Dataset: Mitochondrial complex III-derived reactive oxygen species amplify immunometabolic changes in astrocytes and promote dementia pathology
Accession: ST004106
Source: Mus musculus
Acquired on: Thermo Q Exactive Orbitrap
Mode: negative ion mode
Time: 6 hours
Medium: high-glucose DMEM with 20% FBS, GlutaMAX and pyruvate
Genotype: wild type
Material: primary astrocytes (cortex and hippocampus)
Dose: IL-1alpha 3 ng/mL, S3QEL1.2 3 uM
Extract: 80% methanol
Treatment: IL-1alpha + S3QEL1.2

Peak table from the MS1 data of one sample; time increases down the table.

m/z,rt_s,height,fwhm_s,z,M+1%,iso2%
311.912,651,2.6e5,22,-,-,-
104.030,651,2.5e5,11,-,-,-
156.912,651,2.1e5,13,-,-,-
298.028,651,2.0e5,9,-,-,-
720.060,651,1.7e5,14,-,-,-
411.088,651,1.6e5,9,-,-,-
208.009,651,1.6e5,7,-,-,-
135.945,651,1.6e5,19,-,-,-
110.001,651,1.3e5,9,-,-,-
362.103,651,1.3e5,13,-,-,-
155.059,651,1.2e5,20,-,-,-
857.848,651,1.2e5,12,-,-,-
206.049,651,1.2e5,11,-,-,-
142.910,651,1.1e5,14,-,-,-
169.098,651,1.0e5,12,-,-,-
261.076,651,7.9e4,6,-,-,-
283.058,651,7.5e4,11,-,-,-
171.020,651,7.2e4,42,-,-,-
171.066,652,3.9e5,13,-,-,-
321.130,652,3.2e5,11,-,-,-
95.976,652,3.0e5,38,-,-,-
285.986,652,2.8e5,8,-,-,-
440.155,652,2.6e5,8,-,-,-
180.088,652,2.4e5,11,-,-,-
386.039,652,2.4e5,9,-,-,-
269.014,652,2.3e5,8,-,-,-
231.027,652,2.0e5,17,-,-,-
336.898,652,1.8e5,20,-,-,-
387.041,652,1.5e5,9,-,-,-
389.039,652,1.3e5,9,-,-,-
104.029,652,1.2e5,13,-,-,-
120.012,652,1.2e5,11,-,-,-
273.101,652,1.1e5,15,-,-,-
361.045,652,1.1e5,11,-,-,-
104.043,652,1.1e5,8,-,-,-
211.001,652,1.1e5,14,-,-,-
316.026,652,1.1e5,13,-,-,-
147.041,652,9.9e4,9,-,-,-
347.103,652,9.9e4,12,-,-,-
238.075,652,9.8e4,9,-,-,-
